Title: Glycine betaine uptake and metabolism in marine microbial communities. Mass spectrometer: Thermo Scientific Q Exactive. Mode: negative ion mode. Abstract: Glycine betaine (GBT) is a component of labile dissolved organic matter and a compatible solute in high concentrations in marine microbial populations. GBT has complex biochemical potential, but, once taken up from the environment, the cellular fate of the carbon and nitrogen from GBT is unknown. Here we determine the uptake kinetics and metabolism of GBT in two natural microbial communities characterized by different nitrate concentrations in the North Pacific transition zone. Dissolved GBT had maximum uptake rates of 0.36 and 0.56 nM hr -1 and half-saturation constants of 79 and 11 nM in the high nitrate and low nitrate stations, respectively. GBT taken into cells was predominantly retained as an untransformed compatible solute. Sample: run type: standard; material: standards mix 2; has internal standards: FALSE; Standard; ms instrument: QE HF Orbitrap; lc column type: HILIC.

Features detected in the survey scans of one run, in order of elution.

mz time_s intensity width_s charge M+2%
213.073 473 2.0e5 24 - -
114.935 474 5.3e5 12 - -
72.992 474 3.9e5 262 - -
167.851 474 3.2e5 19 - -
228.015 477 2.2e5 11 - -
92.024 478 2.9e5 5 - -
60.974 478 2.1e5 11 - -
215.074 478 1.6e5 21 - -
63.999 478 1.6e5 11 - -
128.034 478 1.3e5 13 - -
115.003 479 3.7e5 52 - -
61.017 481 6.9e5 13 - -
101.077 481 1.4e5 15 - -
61.004 482 5.0e5 6 - -
158.007 482 2.5e5 37 - -
129.091 482 1.5e5 17 - -
98.024 483 4.7e5 118 - -
289.056 483 3.2e5 17 - -
88.003 483 2.4e5 22 - -
68.013 484 1.6e5 9 - -
145.051 485 5.4e5 6 - -
130.040 485 3.4e5 10 - -
105.045 485 3.0e5 9 - -
131.035 485 3.0e5 8 - -
163.062 485 2.4e5 6 - -
91.029 486 5.9e5 5 - -
120.056 486 4.7e5 6 - -
118.040 486 3.0e5 7 - -
123.055 486 3.0e5 9 - -
307.054 486 1.7e5 14 - -
60.957 487 3.9e5 27 - -
61.005 487 2.0e5 16 - -
284.268 487 1.6e5 18 - -
61.027 488 2.4e5 6 - -
87.008 488 2.3e5 67 - -
60.973 488 2.0e5 8 - -
61.010 488 1.8e5 11 - -
101.005 489 2.1e5 14 - -
585.216 489 1.8e5 14 - -
100.003 490 1.0e5 6 - -
